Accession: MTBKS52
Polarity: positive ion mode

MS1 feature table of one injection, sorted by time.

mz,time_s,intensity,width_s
112.017,214,1.1e1,3
111.525,214,4.1e0,5
406.178,214,7.1e0,4
124.956,214,4.1e0,6
634.057,216,3.3e1,4
564.138,216,2.2e1,3
327.202,216,1.1e1,2
681.075,216,2.6e1,2
604.145,216,1.4e1,3
583.544,216,1.4e1,4
675.088,216,8.1e0,3
116.070,218,4.1e0,5
130.005,218,6.1e0,7
111.021,219,2.5e1,10
727.217,219,2.4e1,3
158.001,219,1.5e1,4
457.095,219,7.1e0,4
201.013,219,4.1e0,4
727.202,219,2.5e1,3
169.982,220,1.0e1,5
547.144,220,5.1e0,2
100.510,220,8.1e0,10
100.516,221,4.1e0,5
139.023,222,5.1e0,6
186.959,222,3.2e1,19
616.265,222,8.1e0,3
401.171,223,3.2e1,3
111.019,223,2.8e1,4
437.193,223,2.3e1,4
115.958,223,7.1e0,5
438.212,224,7.1e0,3
145.931,225,8.1e0,5
102.094,226,4.1e0,3
112.960,227,7.8e0,7
171.997,227,7.1e0,4
156.966,227,6.1e0,6
139.990,227,6.1e0,6
1219.183,227,5.1e0,3
111.983,228,1.3e1,6
581.431,228,1.2e1,3
154.971,228,8.1e0,5
114.972,228,1.0e1,8
586.890,228,3.0e0,4
607.604,229,3.2e1,5
143.960,229,4.1e0,6
158.009,229,1.6e1,5
207.067,230,1.3e1,3
603.133,231,3.5e1,7
338.551,231,2.7e1,6
584.998,231,2.2e1,4
339.559,231,1.6e1,4
102.095,231,8.1e0,8
1199.204,232,2.8e1,3
461.109,232,1.4e1,5
445.118,232,8.1e0,4
182.960,232,5.1e0,5
302.211,232,1.5e1,3
1184.244,233,1.8e1,2
599.593,233,1.3e1,4
691.059,233,3.0e0,4
328.030,234,2.8e1,3
593.138,234,1.0e1,2
102.086,234,3.0e0,5
115.963,234,6.1e0,5
143.964,235,9.1e0,8
349.158,235,7.1e0,4
1230.182,235,4.1e0,5
667.105,235,3.4e1,6
186.963,235,2.6e1,4
666.085,236,3.3e1,4
215.129,236,8.2e0,4
100.510,237,8.1e0,7
114.972,237,1.3e1,3
117.935,237,7.1e0,3
727.214,238,2.9e1,4
112.016,238,1.3e1,4
145.928,238,8.1e0,5
112.019,239,1.7e1,9
102.094,239,8.1e0,3
143.966,239,7.6e0,5
175.155,239,1.4e1,4
115.968,239,1.2e1,4
186.959,240,3.1e1,20
139.992,240,8.5e0,5
130.003,240,4.1e0,5
139.028,241,5.1e0,5
158.001,242,1.5e1,5
130.968,243,3.4e1,8
111.022,243,2.7e1,5
665.090,243,2.1e1,4
432.292,243,1.8e1,3
111.986,243,1.2e1,5
401.159,243,7.0e0,2
102.013,243,9.1e0,3
114.971,244,5.1e0,4
715.085,244,1.1e1,3
1408.182,245,1.7e1,2
787.242,245,3.6e1,3
479.027,245,2.3e1,5
581.154,245,2.3e1,3
435.027,245,1.7e1,3
452.033,246,8.1e0,3
112.015,246,1.1e1,5
304.172,246,1.1e1,4
612.161,247,2.5e1,3
115.967,247,1.4e1,12
110.019,247,8.1e0,6
568.473,248,2.2e1,5
159.103,248,2.2e1,3
589.613,248,1.7e1,3
141.961,249,3.4e1,6
666.067,249,8.5e0,4
592.608,250,3.2e1,4
330.553,250,2.8e1,5
111.023,250,2.7e1,5
303.147,250,7.1e0,4
159.103,252,1.9e1,2
117.938,253,4.5e0,10
177.063,253,1.5e1,4
634.221,253,1.0e1,4
100.509,253,9.1e0,3
102.092,253,6.8e0,6
111.019,254,2.6e1,24
159.962,254,8.1e0,7
171.155,254,5.1e0,4
128.952,255,3.3e1,4
114.974,255,8.1e0,3
110.021,256,1.1e1,3
171.999,256,7.1e0,4
234.992,256,7.3e0,4
946.160,257,2.2e1,3
533.162,257,1.5e1,4
594.031,257,1.2e1,3
489.049,257,3.0e0,3
648.573,257,2.0e1,3
634.126,257,1.6e1,3
593.151,257,1.2e1,5
1060.464,257,8.1e0,3
536.228,258,3.2e1,3
102.095,258,8.1e0,5
918.380,258,4.1e0,6
111.989,259,1.3e1,3
186.957,260,3.0e1,9
482.230,260,2.1e1,4
169.977,261,1.1e1,5
201.002,261,4.1e0,5
139.028,261,5.1e0,5
742.214,262,1.9e1,3
115.964,262,5.6e0,3
798.144,262,9.9e0,4
756.183,263,3.0e1,3
105.036,263,2.6e1,3
536.236,263,3.1e1,4
537.222,263,1.1e1,2
840.123,264,3.2e1,5
665.090,265,1.7e1,3
655.163,265,7.1e0,3
841.127,265,3.7e1,3
1465.290,265,2.7e1,3
663.139,265,2.4e1,3
235.186,265,2.2e1,4
788.697,265,8.1e0,4
788.840,266,1.7e1,3
177.055,266,1.4e1,5
114.976,266,1.2e1,3
156.971,266,1.0e1,4
804.411,266,6.4e0,6
579.171,267,3.4e1,8
111.515,268,5.1e0,4
100.510,268,1.0e1,6
172.000,268,8.1e0,3
737.076,269,2.4e1,4
339.074,270,1.0e1,6
374.227,270,2.6e1,3
182.982,271,1.1e1,4
514.901,271,9.4e0,5
578.182,271,7.1e0,3
112.016,272,2.4e1,4
114.975,273,1.1e1,3
115.963,273,1.0e1,7
102.013,273,8.1e0,6
143.959,273,8.1e0,7
611.162,274,2.1e1,4
112.020,274,1.6e1,8
344.248,275,1.4e1,2
158.003,275,1.4e1,7
115.967,275,1.3e1,7
111.522,275,3.0e0,7
756.322,276,8.1e0,5
117.932,276,7.1e0,4
186.961,276,3.6e1,3
581.151,277,2.7e1,3
462.276,277,1.0e1,5
143.038,277,3.0e0,4
347.169,278,3.5e1,3
130.005,278,6.5e0,6
154.997,279,1.3e1,5
594.155,280,2.2e1,4
305.983,280,1.7e1,5
165.056,281,3.4e1,2
